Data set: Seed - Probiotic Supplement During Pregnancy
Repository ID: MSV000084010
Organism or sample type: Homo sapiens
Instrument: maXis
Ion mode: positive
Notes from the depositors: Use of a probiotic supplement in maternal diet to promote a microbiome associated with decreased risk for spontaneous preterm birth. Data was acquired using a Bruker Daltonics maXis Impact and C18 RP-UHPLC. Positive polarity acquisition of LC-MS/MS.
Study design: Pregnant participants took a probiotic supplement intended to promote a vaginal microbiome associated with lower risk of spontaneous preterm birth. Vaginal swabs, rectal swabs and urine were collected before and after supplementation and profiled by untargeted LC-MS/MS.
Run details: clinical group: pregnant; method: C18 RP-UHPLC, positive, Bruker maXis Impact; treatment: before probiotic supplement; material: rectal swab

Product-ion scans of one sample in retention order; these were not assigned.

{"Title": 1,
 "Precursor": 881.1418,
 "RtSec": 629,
 "peaks": {"87.0441": 27, "99.0804": 32, "108.0862": 44, "115.0752": 44, "117.0914": 100, "137.1062": 18, "157.1228": 47, "166.1284": 22, "175.1330": 84, "233.1748": 30}}

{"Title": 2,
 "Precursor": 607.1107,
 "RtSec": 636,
 "peaks": {"79.0645": 39, "108.0878": 43, "115.0762": 71, "117.0894": 100, "175.1368": 83, "355.0679": 65, "365.1372": 39, "605.3150": 59, "605.4178": 85}}

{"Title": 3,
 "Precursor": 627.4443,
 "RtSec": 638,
 "peaks": {"174.0710": 6, "249.0700": 5, "281.0533": 5, "285.0075": 5, "355.0700": 8, "408.2599": 5, "542.0135": 6, "623.0411": 6, "624.0333": 100, "625.0329": 17}}

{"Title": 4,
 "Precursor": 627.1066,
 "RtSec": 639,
 "peaks": {"174.0722": 11, "203.0926": 7, "223.0638": 11, "355.0694": 6, "389.2498": 6, "438.2848": 6, "542.0125": 7, "623.0307": 10, "624.0331": 100, "625.0353": 9}}

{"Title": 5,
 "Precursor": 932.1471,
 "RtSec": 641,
 "peaks": {"117.0904": 2, "389.2509": 2, "505.3377": 2, "621.4142": 2, "679.4645": 3, "737.5037": 2, "738.5203": 1, "796.5430": 2, "930.6344": 5, "932.1446": 100}}

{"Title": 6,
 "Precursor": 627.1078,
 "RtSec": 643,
 "peaks": {"117.0892": 8, "174.0712": 10, "203.0919": 7, "232.1144": 16, "313.1964": 6, "355.0691": 11, "389.2472": 8, "542.0130": 12, "624.0331": 100, "625.0377": 15}}

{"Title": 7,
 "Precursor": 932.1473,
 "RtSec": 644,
 "peaks": {"337.1003": 2, "447.2910": 3, "505.3374": 2, "563.3740": 3, "621.4084": 2, "679.4757": 3, "737.5042": 3, "795.5413": 3, "930.6470": 2, "932.1448": 100}}

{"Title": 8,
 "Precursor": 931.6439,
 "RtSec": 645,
 "peaks": {"389.2531": 2, "447.2887": 2, "505.3351": 3, "621.4267": 2, "622.4155": 1, "679.4626": 2, "795.5529": 2, "853.5906": 2, "931.6452": 100}}

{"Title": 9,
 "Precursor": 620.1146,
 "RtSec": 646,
 "peaks": {"331.9554": 11, "393.9715": 20, "413.9784": 13, "415.9737": 11, "455.9877": 17, "475.9940": 21, "477.9903": 38, "540.0071": 100, "541.0087": 10, "558.0180": 31}}

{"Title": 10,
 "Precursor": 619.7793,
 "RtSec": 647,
 "peaks": {"331.9549": 9, "393.9707": 17, "413.9781": 14, "415.9738": 14, "455.9870": 20, "475.9935": 20, "477.9894": 37, "540.0070": 100, "541.0082": 11, "558.0168": 31}}

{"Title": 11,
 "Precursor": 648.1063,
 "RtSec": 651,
 "peaks": {"99.0822": 4, "117.0926": 3, "175.1335": 4, "203.0955": 3, "337.1039": 35, "338.1108": 3, "389.2529": 5, "438.2839": 5, "467.3065": 4, "648.1046": 100}}

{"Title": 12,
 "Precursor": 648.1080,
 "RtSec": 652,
 "peaks": {"117.9590": 3, "232.1151": 5, "290.1573": 4, "337.1052": 24, "338.1073": 4, "409.2660": 4, "438.2913": 5, "447.2928": 4, "563.3766": 3, "648.1061": 100}}
